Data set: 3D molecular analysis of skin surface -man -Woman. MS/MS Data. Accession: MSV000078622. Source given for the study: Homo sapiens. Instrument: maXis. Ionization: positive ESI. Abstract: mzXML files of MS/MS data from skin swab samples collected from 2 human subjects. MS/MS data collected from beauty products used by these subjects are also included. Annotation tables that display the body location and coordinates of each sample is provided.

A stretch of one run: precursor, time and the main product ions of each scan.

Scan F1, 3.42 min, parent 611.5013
VERY STRONG, over 50%: 609.6335 609.3732 609.3126 608.8499 600.3408 567.3378 537.3331 522.5750 484.8773 470.7812 388.1055 381.1906 359.1954 343.1298 338.6845 332.0601 239.1460 221.1440 157.1030 146.0951 135.0705 133.0857.

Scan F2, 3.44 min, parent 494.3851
VERY STRONG, over 50%: 491.7927 479.2343 473.9119. STRONG, 20 to 50%: 492.2853 492.2408 492.1778 491.8909 491.2630 484.6978 483.7849 479.8911 479.5861 479.1112 472.1855 253.9883 232.1281 225.0401 210.1094 204.0764 203.0289 186.1246 134.9434.

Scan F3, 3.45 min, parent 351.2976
VERY STRONG, over 50%: 349.1986 349.1225 335.1784 315.1917 312.7836 303.1604 293.1696 282.0748 274.7147 261.0543 249.1158 215.0994 184.0592 132.0559 128.0578. STRONG, 20 to 50%: 349.1371 342.1139 337.0753 260.1453 258.8759 255.2265 251.1203.

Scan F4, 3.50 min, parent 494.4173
VERY STRONG, over 50%: 479.2368 472.5666 471.8984 450.2703 365.2131 336.8530 243.1415 221.1354 212.1334 199.1243 133.0870. STRONG, 20 to 50%: 492.2260 481.5888 473.9014 457.3361 421.2248 373.1229 339.2162 318.0776 301.9149 201.1538 183.0647.

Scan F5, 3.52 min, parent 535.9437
VERY STRONG, over 50%: 533.2779 528.3132 528.2126 527.7918 527.3135 523.7861 517.2618 515.9286 511.5135 508.5792 504.1734 502.8384 431.6569 429.1430 405.0963 295.1150 255.0742 254.1344 213.0530 177.1104 167.1035 83.9094.

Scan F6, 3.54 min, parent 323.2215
VERY STRONG, over 50%: 321.1829 321.1365 294.1039 285.2769 281.0967 269.0881 267.2602 265.1370 258.1115 239.0601 225.0940 223.0003 201.0042 189.1309 188.1307 182.9973 181.0484 180.1259 179.1605 168.0745 110.9716. STRONG, 20 to 50%: 186.0135.

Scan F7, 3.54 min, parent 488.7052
VERY STRONG, over 50%: 486.9301 486.5872 481.2591 466.9213 452.3285 435.1321 342.2902 318.1483 248.0148. STRONG, 20 to 50%: 482.9387 482.2699 474.9266 423.8667 343.3660 331.1726 327.2160 244.7947 198.0195 193.0504 140.0622 133.0892 105.0681.

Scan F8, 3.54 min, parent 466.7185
VERY STRONG, over 50%: 459.2739 433.2126 416.2450 407.0327 394.0237 358.2083 339.1207 316.1782 313.1252 307.1647 304.0932 299.0898 285.7831 283.1755 265.1597 197.0547 177.1262 171.0411 161.0935 146.0904 143.0735 134.8464.

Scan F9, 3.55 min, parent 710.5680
VERY STRONG, over 50%: 708.9257 707.3760 367.2195. STRONG, 20 to 50%: 709.0281 707.1326 657.3572 654.3253 649.1492 613.3508 596.1306 567.1818 530.1761 481.2615 394.2054 332.9239 327.1764 322.2397 307.1194 251.0258 245.9666 177.0891 111.0387.

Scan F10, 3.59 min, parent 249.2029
VERY STRONG, over 50%: 247.1288 195.0376 190.1721 189.1227 189.0680 158.9590 131.0245. STRONG, 20 to 50%: 215.1053 193.0780 177.0309.

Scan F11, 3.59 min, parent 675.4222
VERY STRONG, over 50%: 313.0907 151.0423. STRONG, 20 to 50%: 635.8797 633.1331 531.5927 523.3261 487.9495 481.1825 450.3164 449.1560 353.2210 329.1047 327.1537 314.1019 295.0772 277.0647 219.9946 208.0954 169.0492 152.0477 137.0643 136.0157.

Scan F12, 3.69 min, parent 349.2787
VERY STRONG, over 50%: 347.1464 318.0842 313.1671 308.1172 270.0385 266.9673 251.1612 251.0729 249.1785 249.1126 234.1720 230.0675 209.1845 193.0834 187.9887 109.0307 102.9758. STRONG, 20 to 50%: 319.1355 315.0291 165.0903.
